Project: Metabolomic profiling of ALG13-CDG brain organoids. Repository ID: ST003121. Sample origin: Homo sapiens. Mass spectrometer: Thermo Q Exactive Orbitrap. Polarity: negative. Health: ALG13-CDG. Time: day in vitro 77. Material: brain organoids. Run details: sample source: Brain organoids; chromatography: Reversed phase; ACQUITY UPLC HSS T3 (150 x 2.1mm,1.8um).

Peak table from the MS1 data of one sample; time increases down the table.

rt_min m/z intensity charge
24.25 511.412 6.6e5 -
24.25 190.124 5.6e5 -
24.25 270.171 4.7e6 1
24.25 227.142 2.0e6 -
24.25 552.439 5.3e5 -
24.26 497.360 1.4e6 1
24.26 390.150 1.1e6 1
24.26 495.344 1.1e6 1
24.26 132.943 6.5e5 -
24.27 116.929 1.1e7 -
24.27 469.292 3.7e6 1
24.28 73.029 1.6e7 -
24.28 308.147 1.6e7 1
24.28 226.138 6.7e6 -
24.28 297.181 1.7e6 -
24.28 541.350 9.3e5 -
24.28 418.263 6.6e5 -
24.29 132.924 4.7e6 -
24.29 469.329 2.6e6 1
24.29 385.270 2.2e6 -
24.29 294.132 1.2e6 1
24.29 441.333 9.1e5 1
24.30 436.219 1.5e7 1
24.30 227.142 4.9e6 -
24.30 455.313 2.4e6 1
24.30 128.950 1.1e6 -
24.30 491.274 7.2e5 -
24.30 439.318 5.8e5 -
24.30 229.155 5.2e5 -
24.31 226.139 1.2e7 -
24.31 525.355 2.1e6 1
24.31 227.154 9.3e5 -
24.31 439.281 6.5e5 -
24.32 724.412 4.0e6 1
24.32 346.103 5.4e5 -
24.32 386.273 5.4e5 -
24.33 128.108 7.3e6 -
24.33 116.921 4.5e6 -
24.33 132.924 4.1e6 -
24.33 182.155 3.5e6 1
24.33 510.392 1.3e6 -
24.33 481.292 6.1e5 -
24.33 401.265 5.3e5 -
24.34 131.944 2.8e6 -
24.34 326.069 2.8e6 1
24.34 262.121 1.7e6 1
24.34 322.132 1.6e6 1
24.34 284.150 1.1e6 -
24.34 493.328 9.4e5 -
24.34 566.455 8.9e5 -
24.34 973.541 8.3e5 -
24.34 77.674 5.9e5 -
24.34 567.458 5.5e5 -
24.35 100.934 8.3e6 -
24.35 210.144 1.3e6 -
24.35 284.103 6.4e5 -
24.36 171.122 6.4e6 -
24.36 74.033 4.3e6 -
24.36 126.129 2.5e6 -
24.36 324.121 2.0e6 1
24.36 450.235 7.8e5 -
24.36 227.138 7.0e5 -
24.36 129.111 6.7e5 -
24.36 380.078 6.2e5 -
24.36 453.276 5.7e5 -
24.36 225.157 5.5e5 -
24.36 509.324 5.4e5 -
24.37 226.139 9.7e6 -
24.37 467.313 2.4e6 1
24.37 226.055 1.4e6 -
24.37 521.324 9.2e5 -
24.37 557.283 5.6e5 -
24.37 336.142 5.3e5 -
24.38 227.142 5.5e6 -
24.38 87.009 2.5e6 -
24.40 225.684 7.4e5 -
24.40 524.371 5.8e5 -
24.40 628.283 5.2e5 -
24.41 258.171 1.9e6 -
24.41 75.034 5.8e5 -
24.42 210.145 3.3e6 -
24.42 246.126 1.0e6 -
24.42 210.141 6.6e5 -
24.43 226.154 1.9e6 1
24.44 258.134 4.4e6 1
24.44 119.035 4.3e6 -
24.44 227.155 8.7e5 -
24.44 386.254 6.1e5 -
24.46 507.345 1.8e6 -
24.46 226.167 6.4e5 -
24.47 308.147 1.5e7 -
24.47 141.092 4.5e6 -
24.47 437.223 1.7e6 -
24.47 468.308 7.7e5 -
24.48 74.033 2.8e6 -
24.48 226.055 1.0e6 -
24.48 226.181 9.5e5 -
24.49 210.145 3.7e6 -
24.49 210.118 6.1e5 -
24.50 226.152 4.1e6 -
24.51 211.147 2.2e6 -
24.51 292.152 1.2e6 1
24.51 421.307 8.4e5 -
24.51 226.159 6.3e5 -
24.52 437.223 9.3e5 -
24.52 124.040 7.9e5 -
24.53 200.129 3.9e6 1
24.54 285.262 3.5e6 -
24.55 497.323 5.6e5 -
24.56 210.145 3.1e6 -
24.56 226.111 7.1e5 -
24.56 351.264 6.3e5 -
24.57 210.158 9.8e5 -
24.57 685.200 5.2e5 1
24.58 338.269 5.9e5 -
24.59 437.223 5.6e5 -
24.60 124.040 6.0e5 -
24.62 481.329 5.7e5 -
24.63 226.140 1.7e6 -
24.64 539.334 6.9e5 1
24.65 574.387 8.7e5 1
24.66 471.308 9.2e5 1
24.66 209.166 6.8e5 -
24.67 347.233 7.6e5 -
24.68 244.155 2.2e6 -
24.69 142.124 5.3e6 1
24.69 251.176 2.1e6 -
24.69 191.108 7.7e5 -
24.70 213.169 5.2e5 -
24.71 509.360 4.4e6 1
24.71 240.124 1.1e6 -
24.72 342.228 9.3e6 1
24.72 312.127 2.3e6 1
24.73 310.166 1.4e6 -
24.74 227.129 1.6e7 1
24.75 183.139 1.5e6 -
24.75 185.138 5.4e5 -
24.76 282.171 2.4e6 -
24.76 454.281 8.4e5 -
24.77 285.182 5.3e5 -
24.78 184.134 5.5e6 -
24.79 330.192 6.4e5 -
24.79 140.145 6.0e5 -
24.80 229.144 1.0e7 -
24.80 511.340 2.3e6 1
24.80 340.285 5.7e5 -
24.80 345.210 5.7e5 -
24.81 510.392 2.2e6 1
24.81 319.215 8.7e5 -
24.82 238.145 1.9e6 -
24.82 297.190 1.8e6 -
24.82 166.124 9.1e5 -
24.82 237.161 5.1e5 -
24.83 343.259 1.2e7 1
24.83 344.207 2.8e6 -
24.83 230.148 1.5e6 -
24.83 226.139 1.3e6 -
24.85 225.161 5.4e5 -
24.86 138.093 6.2e5 -
24.87 283.239 2.4e6 -
24.87 210.146 1.2e6 -
24.88 242.176 4.9e6 1
24.88 243.171 2.1e6 1
24.88 155.072 1.2e6 -
24.88 202.109 9.9e5 -
24.88 289.165 8.5e5 -
24.89 199.134 9.6e5 -
24.90 209.118 7.2e5 -
24.90 142.087 6.9e5 -
24.92 116.929 1.0e7 -
24.92 296.150 7.5e5 -
24.93 132.924 4.8e6 -
24.93 116.921 4.6e6 -
24.93 312.181 3.8e6 1
24.93 523.340 1.5e6 -
24.93 236.096 1.1e6 -
24.93 238.108 6.8e5 -
24.94 87.009 4.9e6 -
24.96 356.207 2.8e6 1
24.97 352.158 5.7e5 -
24.99 298.166 1.1e6 -
24.99 266.140 7.6e5 -
24.99 256.119 5.1e5 -
25.00 227.176 3.3e6 1
25.00 213.150 1.0e6 -
25.01 141.092 1.5e7 -
25.01 228.160 1.4e7 1
25.03 130.944 1.8e7 -
25.03 210.145 1.1e6 -
25.04 268.155 4.9e6 1
25.05 272.187 2.2e6 1
25.07 574.387 5.8e5 1
25.07 347.233 1.4e6 1
25.07 226.139 6.5e5 -
25.08 256.155 1.0e7 1
25.08 210.145 9.7e5 -
25.09 223.095 4.0e6 1
25.10 354.191 2.2e6 1
25.10 210.145 8.8e5 -
25.10 407.255 6.0e5 -
